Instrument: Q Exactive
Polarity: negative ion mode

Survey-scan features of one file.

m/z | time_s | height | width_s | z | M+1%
376.042 | 594 | 3.9e5 | 35 | - | -
88.040 | 594 | 2.6e5 | 10 | - | -
219.176 | 594 | 2.5e5 | 86 | - | -
278.999 | 594 | 2.2e5 | 31 | - | -
197.007 | 594 | 2.1e5 | 27 | - | -
300.050 | 594 | 2.1e5 | 10 | - | -
176.045 | 594 | 2.1e5 | 10 | - | -
189.004 | 594 | 1.3e5 | 12 | - | -
301.047 | 594 | 1.2e5 | 12 | - | -
324.066 | 594 | 1.0e5 | 9 | - | -
112.999 | 594 | 8.5e4 | 73 | - | -
462.078 | 594 | 7.4e4 | 13 | - | -
343.092 | 594 | 7.1e4 | 9 | - | -
373.026 | 594 | 6.2e4 | 9 | - | -
278.002 | 594 | 6.1e4 | 21 | - | -
118.023 | 594 | 5.7e4 | 15 | - | -
571.055 | 594 | 5.6e4 | 4 | - | -
329.063 | 594 | 5.2e4 | 4 | - | -
272.089 | 594 | 4.6e4 | 6 | - | -
363.057 | 594 | 4.4e4 | 12 | - | -
317.033 | 594 | 4.4e4 | 4 | - | -
404.064 | 594 | 4.3e4 | 6 | - | -
76.970 | 595 | 2.2e5 | 24 | - | -
127.999 | 595 | 2.0e5 | 47 | - | -
568.131 | 595 | 1.8e5 | 30 | 1 | 23
199.171 | 595 | 1.7e5 | 18 | - | -
115.040 | 595 | 1.2e5 | 54 | - | -
143.072 | 595 | 9.9e4 | 76 | - | -
566.115 | 595 | 9.3e4 | 24 | - | -
334.126 | 595 | 8.7e4 | 12 | - | -
205.961 | 595 | 8.4e4 | 13 | - | -
367.077 | 595 | 7.4e4 | 52 | - | -
262.077 | 595 | 5.9e4 | 15 | - | -
453.089 | 595 | 5.7e4 | 7 | - | -
435.079 | 597 | 3.5e5 | 16 | - | -
175.091 | 597 | 1.9e5 | 9 | - | -
302.052 | 597 | 1.9e5 | 15 | - | -
185.112 | 597 | 1.2e5 | 69 | - | -
353.037 | 597 | 1.1e5 | 14 | - | -
283.265 | 597 | 9.9e4 | 44 | - | -
134.047 | 597 | 8.7e4 | 34 | - | -
390.999 | 597 | 8.5e4 | 4 | - | -
125.025 | 597 | 8.5e4 | 7 | - | -
179.056 | 597 | 7.1e4 | 10 | - | -
143.035 | 597 | 6.4e4 | 30 | - | -
363.983 | 597 | 6.3e4 | 4 | - | -
364.053 | 597 | 5.9e4 | 4 | - | -
392.097 | 597 | 5.8e4 | 7 | - | -
330.980 | 597 | 4.8e4 | 4 | - | -
494.970 | 597 | 4.5e4 | 4 | - | -
425.086 | 597 | 4.5e4 | 4 | - | -
367.239 | 597 | 4.3e4 | 18 | - | -
174.962 | 598 | 5.0e5 | 4 | - | -
218.031 | 598 | 3.0e5 | 42 | - | -
348.075 | 598 | 9.6e4 | 9 | 1 | 9
460.078 | 598 | 9.1e4 | 14 | - | -
230.987 | 598 | 7.9e4 | 9 | - | -
289.038 | 598 | 5.7e4 | 4 | - | -
588.097 | 598 | 4.9e4 | 12 | - | -
345.045 | 598 | 4.4e4 | 21 | - | -
461.075 | 599 | 2.6e5 | 16 | - | -
436.082 | 599 | 5.7e4 | 18 | - | -
193.024 | 600 | 3.0e5 | 54 | - | -
274.041 | 600 | 1.7e5 | 6 | - | -
205.036 | 600 | 9.3e4 | 19 | - | -
706.141 | 600 | 8.9e4 | 13 | - | -
477.069 | 600 | 8.4e4 | 12 | - | -
530.105 | 600 | 8.4e4 | 12 | 1 | 37
369.021 | 600 | 8.1e4 | 9 | - | -
364.070 | 600 | 7.5e4 | 11 | - | -
101.061 | 600 | 7.3e4 | 6 | - | -
279.061 | 600 | 5.3e4 | 12 | - | -
355.025 | 600 | 4.8e4 | 10 | - | -
95.014 | 600 | 4.2e4 | 6 | - | -
175.000 | 601 | 1.4e5 | 6 | - | -
87.045 | 601 | 6.3e4 | 7 | - | -
385.089 | 601 | 5.7e4 | 34 | - | -
94.982 | 601 | 5.1e4 | 6 | - | -
411.566 | 603 | 2.3e5 | 14 | 2 | 45
129.056 | 603 | 1.5e5 | 98 | - | -
191.029 | 603 | 1.2e5 | 6 | - | -
382.081 | 603 | 1.1e5 | 13 | - | -
204.015 | 603 | 6.7e4 | 13 | - | -
234.026 | 603 | 5.3e4 | 11 | - | -
388.034 | 603 | 5.0e4 | 9 | - | -
394.081 | 603 | 5.0e4 | 4 | - | -
248.984 | 603 | 4.9e4 | 6 | - | -
509.099 | 603 | 4.9e4 | 13 | - | -
307.080 | 603 | 4.4e4 | 4 | - | -
343.021 | 604 | 7.6e4 | 8 | - | -
550.118 | 604 | 2.9e5 | 20 | - | -
429.021 | 604 | 9.9e4 | 18 | - | -
157.051 | 604 | 9.7e4 | 69 | - | -
397.070 | 604 | 7.7e4 | 13 | - | -
135.045 | 604 | 7.4e4 | 18 | - | -
83.025 | 604 | 6.0e4 | 12 | - | -
389.034 | 605 | 1.4e5 | 12 | - | -
380.065 | 605 | 6.0e4 | 19 | - | -
493.064 | 605 | 4.6e4 | 13 | - | -
174.966 | 606 | 4.2e5 | 6 | - | -
